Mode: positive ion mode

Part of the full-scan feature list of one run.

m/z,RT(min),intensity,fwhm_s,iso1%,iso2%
249.042,0.94,4.4e1,8,-,-
405.019,0.94,3.3e1,2,-,-
495.023,0.95,7.7e1,2,-,-
702.085,0.95,6.0e1,3,-,-
275.998,0.95,4.3e1,7,-,-
428.021,0.96,6.5e1,4,-,-
350.051,0.96,4.5e1,3,-,-
295.072,0.96,3.1e1,2,-,-
230.995,0.96,5.7e1,3,-,-
467.975,0.97,4.6e1,6,-,-
460.206,0.99,5.5e1,8,-,-
265.019,1.02,3.9e1,3,-,-
332.995,1.02,3.4e1,4,-,-
435.962,1.05,6.4e1,12,-,-
148.057,1.05,5.7e1,6,-,-
230.999,1.05,5.7e1,5,-,-
143.038,1.08,3.5e1,7,-,-
620.004,1.09,3.3e1,4,-,-
334.995,1.11,3.6e1,3,-,-
334.008,1.16,7.3e1,7,-,-
705.092,1.16,5.1e1,9,-,-
233.063,1.17,3.7e1,8,-,-
340.083,1.18,3.8e1,6,-,-
346.050,1.18,3.4e1,6,-,-
128.957,1.18,4.1e1,4,-,-
334.013,1.19,6.7e1,3,-,-
413.970,1.19,3.6e1,9,-,-
162.024,1.19,3.4e1,7,-,-
620.018,1.21,4.6e1,10,-,-
158.966,1.23,5.5e1,8,-,-
124.042,1.24,8.0e1,4,-,-
304.053,1.24,3.5e1,6,-,-
337.094,1.30,6.7e1,2,-,-
173.095,1.31,6.9e1,3,-,-
157.016,1.31,3.6e1,7,-,-
124.043,1.33,6.5e1,3,-,-
334.009,1.34,8.4e1,15,-,-
333.002,1.35,1.0e2,21,-,-
128.955,1.35,4.6e1,29,-,-
435.958,1.35,3.2e1,7,-,-
338.112,1.38,3.4e1,5,-,-
189.042,1.39,4.4e1,17,-,-
130.970,1.39,4.4e1,12,-,-
133.035,1.43,7.6e1,6,-,-
721.064,1.44,4.6e1,7,-,-
705.095,1.45,6.1e1,10,-,-
180.056,1.45,3.1e1,7,-,-
162.024,1.45,1.1e2,7,-,-
340.089,1.45,9.4e1,9,-,-
735.104,1.45,6.1e1,7,-,-
346.053,1.45,4.5e1,8,-,-
290.087,1.45,3.9e1,7,-,-
143.964,1.45,3.3e1,7,-,-
308.523,1.46,7.6e1,4,-,-
251.072,1.46,4.3e1,9,-,-
697.144,1.46,3.6e1,7,-,-
148.049,1.46,3.4e1,5,-,-
669.116,1.46,3.0e1,7,-,-
1004.245,1.47,8.9e1,6,-,-
615.185,1.47,6.3e1,5,-,-
1006.233,1.47,4.2e1,4,39,-
308.600,1.47,3.6e1,4,-,-
363.012,1.48,4.7e1,6,-,-
750.069,1.48,3.2e1,2,-,-
130.039,1.49,5.4e1,5,-,-
251.077,1.49,5.0e1,7,-,-
751.054,1.49,3.2e1,6,-,-
143.967,1.50,3.1e1,3,-,-
158.006,1.51,3.3e1,13,-,-
664.130,1.51,1.0e2,6,31,-
428.038,1.53,4.5e1,5,-,-
128.958,1.53,3.8e1,5,-,-
413.970,1.54,4.9e1,10,-,-
722.048,1.55,3.1e1,3,-,-
348.055,1.56,5.0e1,5,-,-
196.051,1.57,4.9e1,6,-,-
693.063,1.57,4.2e1,4,-,-
358.106,1.58,3.3e1,4,-,-
413.974,1.60,7.3e1,4,-,-
677.082,1.60,3.2e1,6,-,-
398.001,1.61,3.9e1,6,-,-
722.059,1.62,4.7e1,8,-,-
576.020,1.62,4.7e1,7,-,-
336.012,1.62,3.4e1,7,-,-
412.962,1.62,3.2e1,8,-,-
148.048,1.62,6.8e1,5,-,-
639.127,1.62,6.2e1,7,-,-
335.003,1.62,3.9e1,9,-,-
663.094,1.62,3.9e1,6,-,-
692.046,1.62,3.2e1,6,-,-
639.137,1.63,5.2e1,7,-,-
723.062,1.63,5.1e1,9,-,-
606.037,1.63,3.2e1,4,-,-
454.991,1.63,3.2e1,6,-,-
360.050,1.64,7.2e1,7,-,-
415.965,1.64,4.9e1,7,-,-
387.954,1.64,3.6e1,4,-,-
390.062,1.64,3.2e1,5,-,-
148.046,1.65,9.1e1,10,-,-
320.042,1.65,3.3e1,6,-,-
